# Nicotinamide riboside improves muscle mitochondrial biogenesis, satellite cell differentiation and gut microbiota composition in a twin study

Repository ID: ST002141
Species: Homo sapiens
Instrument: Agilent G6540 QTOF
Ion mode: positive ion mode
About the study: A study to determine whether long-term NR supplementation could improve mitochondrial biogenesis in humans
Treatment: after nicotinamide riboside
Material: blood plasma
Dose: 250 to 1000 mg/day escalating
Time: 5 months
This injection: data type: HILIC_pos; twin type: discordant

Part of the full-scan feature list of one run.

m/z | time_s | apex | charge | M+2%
224.095 | 328 | 6.3e2 | - | -
148.097 | 328 | 5.7e2 | - | -
378.321 | 328 | 5.0e2 | - | -
212.175 | 328 | 4.7e2 | - | -
457.162 | 328 | 4.6e2 | - | -
200.100 | 328 | 3.9e2 | - | -
152.071 | 329 | 8.4e2 | - | -
227.171 | 329 | 6.6e2 | - | -
146.082 | 329 | 5.2e2 | - | -
187.078 | 329 | 4.2e2 | - | -
80.948 | 329 | 1.7e3 | - | -
105.042 | 329 | 1.6e3 | - | -
376.305 | 329 | 9.6e2 | - | -
195.075 | 329 | 9.6e2 | - | -
129.102 | 329 | 7.1e2 | - | -
114.056 | 329 | 6.1e2 | - | -
316.322 | 329 | 5.5e2 | - | -
391.343 | 329 | 4.8e2 | - | -
572.234 | 329 | 4.8e2 | - | -
142.947 | 329 | 4.0e2 | - | -
202.069 | 330 | 5.5e2 | - | -
209.138 | 330 | 4.6e2 | - | -
361.329 | 331 | 2.2e3 | - | -
413.266 | 331 | 1.8e3 | - | -
367.144 | 331 | 1.1e3 | - | -
334.137 | 331 | 5.7e2 | - | -
395.359 | 331 | 5.6e2 | - | -
644.493 | 331 | 5.2e2 | - | -
139.050 | 331 | 4.4e2 | - | -
145.075 | 331 | 4.0e2 | - | -
220.031 | 331 | 1.8e3 | - | -
413.083 | 331 | 1.5e3 | - | -
132.102 | 331 | 1.4e3 | - | -
502.202 | 331 | 6.5e2 | - | -
114.065 | 331 | 4.1e2 | - | -
145.985 | 331 | 3.8e2 | - | -
180.087 | 332 | 2.4e3 | - | -
391.102 | 332 | 2.3e3 | - | -
221.026 | 332 | 2.0e3 | - | -
138.057 | 332 | 8.0e2 | - | -
360.126 | 332 | 6.7e2 | - | -
584.477 | 332 | 6.5e2 | - | -
265.023 | 332 | 6.5e2 | - | -
395.353 | 332 | 6.3e2 | - | -
330.099 | 332 | 5.9e2 | - | -
145.050 | 332 | 5.9e2 | - | -
388.355 | 332 | 5.7e2 | - | -
615.487 | 332 | 5.4e2 | - | -
412.088 | 332 | 5.3e2 | - | -
263.074 | 332 | 4.7e2 | - | -
109.076 | 332 | 6.0e2 | - | -
503.199 | 332 | 4.6e2 | - | -
161.092 | 333 | 9.7e2 | - | -
145.098 | 333 | 5.7e2 | - | -
425.363 | 334 | 4.9e2 | - | -
158.092 | 334 | 4.1e2 | - | -
407.332 | 334 | 3.9e2 | - | -
173.129 | 334 | 1.7e3 | - | -
416.144 | 334 | 1.1e3 | - | -
150.112 | 334 | 7.8e2 | - | -
599.230 | 334 | 5.8e2 | - | -
312.328 | 334 | 4.7e2 | - | -
195.185 | 334 | 4.7e2 | - | -
143.081 | 335 | 1.1e3 | - | -
122.053 | 335 | 5.4e2 | - | -
501.198 | 335 | 1.7e3 | - | -
143.049 | 335 | 7.0e2 | - | -
251.183 | 335 | 6.1e2 | - | -
89.059 | 335 | 4.2e2 | - | -
148.004 | 336 | 2.3e3 | - | -
251.036 | 336 | 2.1e3 | - | -
278.125 | 336 | 2.0e3 | - | -
441.996 | 336 | 1.9e3 | - | -
295.000 | 336 | 1.8e3 | - | -
382.379 | 336 | 1.2e3 | - | -
588.994 | 336 | 8.1e2 | - | -
185.960 | 336 | 7.2e2 | - | -
610.975 | 336 | 6.6e2 | - | -
272.233 | 336 | 5.7e2 | - | -
198.158 | 336 | 4.6e2 | - | -
210.159 | 336 | 4.3e2 | - | -
111.091 | 336 | 3.9e2 | - | -
463.980 | 337 | 1.0e3 | - | -
135.045 | 337 | 7.3e2 | - | -
266.223 | 337 | 4.2e2 | - | -
237.975 | 337 | 4.1e2 | - | -
227.176 | 337 | 8.5e2 | - | -
281.196 | 337 | 5.2e2 | - | -
336.308 | 337 | 5.1e2 | - | -
228.196 | 338 | 9.7e2 | - | -
384.347 | 338 | 5.0e2 | - | -
226.182 | 339 | 4.4e2 | - | -
377.328 | 339 | 5.9e2 | - | -
216.923 | 340 | 7.8e2 | - | -
125.031 | 340 | 7.1e2 | - | -
527.437 | 340 | 6.3e2 | - | -
685.436 | 340 | 5.5e2 | - | -
413.266 | 340 | 1.9e3 | - | -
199.130 | 340 | 1.8e3 | - | -
90.977 | 340 | 1.8e3 | - | -
144.064 | 340 | 1.4e3 | - | -
430.914 | 340 | 1.2e3 | - | -
105.042 | 340 | 1.1e3 | - | -
250.178 | 340 | 8.2e2 | - | -
142.097 | 340 | 6.0e2 | - | -
145.986 | 340 | 5.3e2 | - | -
559.516 | 340 | 4.1e2 | - | -
217.155 | 341 | 2.2e3 | - | -
158.964 | 341 | 2.1e3 | - | -
173.078 | 341 | 1.2e3 | - | -
294.939 | 341 | 1.2e3 | - | -
339.038 | 341 | 7.1e2 | - | -
127.051 | 341 | 5.4e2 | - | -
450.322 | 341 | 4.9e2 | - | -
189.123 | 342 | 1.9e3 | - | -
361.019 | 342 | 6.2e2 | - | -
383.396 | 342 | 6.2e2 | - | -
316.321 | 342 | 5.4e2 | - | -
151.096 | 342 | 2.3e3 | - | -
160.097 | 342 | 7.4e2 | - | -
196.125 | 342 | 6.3e2 | - | -
117.065 | 342 | 4.8e2 | - | -
317.057 | 343 | 1.0e3 | - | -
239.149 | 343 | 9.3e2 | - | -
295.210 | 343 | 7.1e2 | - | -
392.291 | 343 | 4.6e2 | - | -
174.124 | 343 | 4.4e2 | - | -
208.134 | 343 | 4.4e2 | - | -
460.112 | 343 | 4.1e2 | - | -
439.382 | 343 | 8.1e2 | - | -
134.967 | 343 | 6.9e2 | - | -
57.033 | 343 | 5.6e2 | - | -
311.316 | 343 | 4.8e2 | - | -
157.170 | 344 | 1.5e3 | - | -
223.153 | 344 | 8.2e2 | - | -
784.525 | 344 | 8.2e2 | 1 | -
308.292 | 344 | 6.4e2 | - | -
648.337 | 344 | 4.9e2 | - | -
56.049 | 345 | 1.2e3 | - | -
168.123 | 345 | 1.1e3 | - | -
227.170 | 345 | 7.7e2 | - | -
256.176 | 345 | 6.4e2 | - | -
122.052 | 345 | 6.3e2 | - | -
351.328 | 345 | 5.2e2 | - | -
628.499 | 345 | 5.1e2 | - | -
501.203 | 345 | 4.6e2 | - | -
310.311 | 345 | 2.1e3 | - | -
193.142 | 345 | 6.9e2 | - | -
364.308 | 345 | 4.7e2 | - | -
226.159 | 346 | 1.0e3 | - | -
148.097 | 346 | 8.4e2 | - | -
251.184 | 346 | 6.5e2 | - | -
203.139 | 346 | 1.1e3 | - | -
136.048 | 347 | 2.0e3 | - | -
570.457 | 347 | 1.4e3 | - | -
249.155 | 347 | 1.1e3 | - | -
308.296 | 347 | 7.4e2 | - | -
794.525 | 347 | 7.2e2 | - | -
141.066 | 347 | 6.0e2 | - | -
145.985 | 347 | 4.9e2 | - | -
114.066 | 348 | 1.3e3 | - | -
483.409 | 348 | 8.0e2 | - | -
557.445 | 348 | 4.1e2 | - | -
223.218 | 348 | 4.1e2 | - | -
87.055 | 348 | 3.9e2 | - | -
171.149 | 348 | 6.6e2 | - | -
157.134 | 348 | 4.9e2 | - | -
363.311 | 348 | 3.9e2 | - | -
295.213 | 349 | 7.2e2 | - | -
259.095 | 349 | 5.8e2 | - | -
242.223 | 349 | 4.3e2 | - | -
707.491 | 350 | 6.0e2 | - | -
145.097 | 350 | 3.8e2 | - | -
138.059 | 350 | 8.0e2 | - | -
247.140 | 350 | 7.9e2 | - | -
361.019 | 350 | 5.6e2 | - | -
199.126 | 350 | 5.3e2 | - | -
425.367 | 350 | 4.6e2 | - | -
90.935 | 350 | 4.5e2 | - | -
203.104 | 351 | 1.0e3 | - | -
243.289 | 351 | 8.6e2 | - | -
394.165 | 351 | 8.4e2 | - | -
406.104 | 351 | 8.3e2 | - | -
237.170 | 351 | 7.8e2 | - | -
312.326 | 351 | 7.4e2 | - | -
336.319 | 351 | 6.5e2 | - | -
428.088 | 351 | 6.3e2 | - | -
428.385 | 351 | 6.2e2 | - | -
112.039 | 351 | 5.8e2 | - | -
182.986 | 351 | 4.7e2 | - | -
92.933 | 351 | 4.0e2 | - | -
161.093 | 351 | 1.9e3 | - | -
180.087 | 351 | 1.8e3 | - | -
198.160 | 351 | 1.1e3 | - | -
752.498 | 351 | 6.9e2 | - | -
114.056 | 351 | 5.1e2 | - | -
209.138 | 351 | 4.9e2 | - | -
428.337 | 351 | 4.4e2 | 1 | -
211.105 | 352 | 1.0e3 | - | -
537.535 | 352 | 9.0e2 | - | -
527.431 | 352 | 6.9e2 | - | -
210.161 | 352 | 6.0e2 | - | -
378.323 | 352 | 6.0e2 | - | -
156.113 | 352 | 4.2e2 | - | -
384.347 | 353 | 1.0e3 | - | -
143.118 | 353 | 8.2e2 | - | -
377.327 | 353 | 6.8e2 | - | -
436.335 | 353 | 4.4e2 | - | -
198.088 | 354 | 1.3e3 | - | -
208.134 | 354 | 6.0e2 | - | -
282.280 | 354 | 4.8e2 | - | -
453.398 | 354 | 4.8e2 | - | -
173.030 | 354 | 1.1e3 | - | -
395.356 | 354 | 7.7e2 | - | -
145.985 | 354 | 5.8e2 | - | -
142.947 | 354 | 4.9e2 | - | -
409.369 | 354 | 4.4e2 | - | -
76.039 | 355 | 8.3e2 | - | -
513.417 | 355 | 4.2e2 | - | -
247.092 | 356 | 1.4e3 | - | -
147.113 | 356 | 1.1e3 | - | -
188.103 | 356 | 1.1e3 | - | -
584.474 | 356 | 6.0e2 | - | -
538.540 | 356 | 5.2e2 | - | -
111.055 | 356 | 4.3e2 | - | -
130.159 | 356 | 2.1e3 | - | -
145.075 | 356 | 4.4e2 | - | -
148.097 | 357 | 9.3e2 | - | -
261.144 | 357 | 7.7e2 | - | -
351.329 | 357 | 5.7e2 | - | -
149.023 | 357 | 4.7e2 | - | -
129.102 | 357 | 6.8e2 | - | -
330.237 | 357 | 4.2e2 | - | -
212.145 | 358 | 9.1e2 | - | -
146.081 | 358 | 6.9e2 | - | -
272.234 | 358 | 6.0e2 | - | -
266.223 | 358 | 5.4e2 | - | -
251.185 | 358 | 5.2e2 | - | -
176.104 | 359 | 6.5e2 | - | -
428.337 | 359 | 6.4e2 | - | -
565.564 | 359 | 4.4e2 | 1 | -
395.167 | 359 | 4.2e2 | - | -
56.049 | 359 | 1.6e3 | - | -
164.029 | 359 | 1.4e3 | - | -
458.095 | 359 | 7.4e2 | - | -
308.270 | 359 | 4.9e2 | - | -
237.233 | 359 | 4.2e2 | - | -
333.299 | 359 | 4.0e2 | - | -
173.092 | 360 | 9.4e2 | - | -
436.114 | 360 | 6.5e2 | - | -
572.235 | 360 | 5.1e2 | - | -
312.362 | 360 | 5.0e2 | - | -
435.322 | 361 | 8.5e2 | - | -
242.221 | 361 | 3.9e2 | - | -
308.294 | 361 | 9.2e2 | - | -
182.985 | 361 | 4.7e2 | - | -
453.391 | 361 | 4.5e2 | - | -
311.314 | 361 | 4.4e2 | - | -
197.089 | 362 | 1.7e3 | - | -
199.130 | 362 | 8.6e2 | - | -
428.381 | 362 | 6.8e2 | - | -
279.159 | 362 | 5.5e2 | - | -
289.292 | 362 | 4.6e2 | - | -
189.127 | 362 | 4.2e2 | - | -
350.324 | 362 | 1.4e3 | - | -
203.112 | 362 | 1.0e3 | - | -
381.339 | 362 | 4.6e2 | - | -
361.021 | 362 | 4.4e2 | - | -
244.129 | 364 | 2.1e3 | - | -
184.071 | 364 | 2.0e3 | - | -
428.386 | 364 | 5.0e2 | - | -
339.037 | 364 | 4.8e2 | - | -
116.070 | 364 | 6.9e2 | - | -
339.345 | 365 | 1.3e3 | - | -
208.132 | 365 | 6.1e2 | - | -
513.417 | 365 | 5.0e2 | - | -
675.677 | 365 | 4.1e2 | - | -
165.112 | 365 | 4.0e2 | - | -
391.341 | 365 | 4.0e2 | - | -
135.045 | 365 | 3.9e2 | - | -
152.118 | 365 | 6.4e2 | - | -
176.103 | 365 | 6.3e2 | - | -
122.054 | 366 | 1.0e3 | - | -
239.148 | 366 | 7.2e2 | - | -
416.147 | 366 | 5.0e2 | - | -
134.966 | 366 | 4.9e2 | - | -
784.526 | 366 | 4.4e2 | - | -
382.379 | 367 | 1.2e3 | - | -
180.087 | 367 | 1.1e3 | - | -
227.174 | 367 | 9.6e2 | - | -
295.209 | 367 | 4.5e2 | - | -
188.092 | 367 | 1.7e3 | - | -
413.267 | 367 | 5.4e2 | - | -
112.039 | 367 | 4.8e2 | - | -
105.041 | 367 | 4.5e2 | - | -
250.177 | 367 | 4.1e2 | - | -
322.286 | 367 | 3.9e2 | - | -
284.295 | 368 | 1.7e3 | - | -
367.151 | 368 | 1.5e3 | - | -
145.097 | 368 | 4.7e2 | - | -
182.986 | 368 | 3.8e2 | - | -
244.191 | 368 | 8.7e2 | - | -
164.092 | 368 | 8.2e2 | - | -
167.013 | 368 | 4.6e2 | - | -
171.077 | 369 | 5.2e2 | - | -
138.056 | 370 | 5.7e2 | - | -
289.293 | 370 | 5.3e2 | - | -
152.037 | 370 | 1.5e3 | - | -
483.409 | 370 | 6.5e2 | - | -
88.039 | 370 | 6.4e2 | - | -
141.066 | 370 | 4.7e2 | - | -
469.393 | 371 | 4.7e2 | - | -
453.398 | 371 | 4.5e2 | - | -
565.569 | 371 | 3.8e2 | - | -
198.127 | 372 | 2.1e3 | - | -
276.196 | 372 | 8.1e2 | - | -
142.097 | 372 | 5.2e2 | - | -
644.496 | 372 | 5.0e2 | - | -
571.458 | 372 | 5.2e2 | - | -
125.986 | 372 | 4.4e2 | - | -
223.989 | 373 | 7.4e2 | - | -
224.177 | 373 | 4.4e2 | - | -
300.108 | 373 | 2.1e3 | - | -
168.123 | 373 | 7.8e2 | - | -
527.433 | 373 | 6.7e2 | - | -
339.038 | 373 | 6.5e2 | - | -
136.112 | 373 | 6.1e2 | - | -
226.157 | 373 | 5.8e2 | - | -
708.502 | 373 | 5.8e2 | - | -
123.055 | 373 | 4.9e2 | - | -
541.447 | 373 | 4.9e2 | - | -
237.233 | 374 | 6.3e2 | - | -
208.136 | 374 | 5.9e2 | - | -
179.126 | 374 | 4.2e2 | - | -
358.091 | 374 | 4.0e2 | - | -
111.055 | 374 | 3.9e2 | - | -
663.453 | 375 | 1.2e3 | - | -
383.399 | 375 | 9.7e2 | - | -
395.354 | 375 | 6.6e2 | - | -
155.080 | 375 | 6.2e2 | - | -
182.962 | 375 | 4.7e2 | - | -
644.489 | 375 | 4.4e2 | - | -
116.070 | 375 | 4.4e2 | - | -
225.128 | 375 | 4.3e2 | - | -
251.185 | 375 | 4.2e2 | - | -
350.326 | 375 | 1.2e3 | - | -
132.077 | 376 | 1.7e3 | - | -
162.076 | 376 | 1.2e3 | - | -
212.147 | 376 | 5.8e2 | - | -
90.055 | 376 | 5.6e2 | - | -
174.123 | 376 | 4.3e2 | - | -
425.366 | 376 | 4.7e2 | - | -
149.023 | 376 | 4.3e2 | - | -
210.156 | 376 | 4.0e2 | - | -
276.194 | 377 | 7.0e2 | - | -
282.279 | 377 | 5.3e2 | - | -
184.145 | 378 | 2.0e3 | - | -
199.130 | 378 | 5.3e2 | - | -
331.093 | 378 | 1.2e3 | - | -
359.092 | 378 | 9.7e2 | - | -
432.120 | 378 | 7.8e2 | - | -
239.150 | 378 | 7.1e2 | - | -
145.985 | 378 | 6.1e2 | - | -
225.132 | 378 | 5.8e2 | - | -
371.048 | 378 | 5.2e2 | - | -
145.075 | 378 | 4.1e2 | - | -
492.126 | 379 | 2.3e3 | 1 | -
477.162 | 379 | 2.3e3 | - | -
342.062 | 379 | 2.2e3 | - | -
315.127 | 379 | 2.1e3 | 1 | -
514.108 | 379 | 2.0e3 | - | -
159.150 | 379 | 1.8e3 | - | -
347.064 | 379 | 1.6e3 | - | -
152.032 | 379 | 1.4e3 | - | -
488.133 | 379 | 1.1e3 | - | -
151.047 | 379 | 1.1e3 | - | -
369.047 | 379 | 1.1e3 | - | -
264.119 | 379 | 1.0e3 | - | -
540.234 | 379 | 9.7e2 | - | -
578.099 | 379 | 7.5e2 | - | -
196.146 | 379 | 6.3e2 | - | -
646.084 | 379 | 5.8e2 | - | -
129.067 | 379 | 5.0e2 | - | -
615.486 | 379 | 4.9e2 | - | -
682.157 | 379 | 4.9e2 | - | -
416.149 | 379 | 4.6e2 | - | -
643.269 | 379 | 4.5e2 | - | -
557.441 | 379 | 4.3e2 | - | -
346.058 | 379 | 1.3e3 | - | -
809.524 | 379 | 1.2e3 | 1 | -
609.196 | 379 | 9.5e2 | - | -
337.108 | 379 | 8.2e2 | - | -
499.144 | 379 | 7.0e2 | - | -
102.055 | 379 | 4.8e2 | - | -
112.039 | 379 | 4.7e2 | - | -
353.075 | 380 | 4.6e2 | - | -
166.122 | 380 | 4.4e2 | - | -
243.207 | 381 | 5.9e2 | - | -
210.159 | 381 | 5.1e2 | - | -
111.055 | 381 | 4.7e2 | - | -
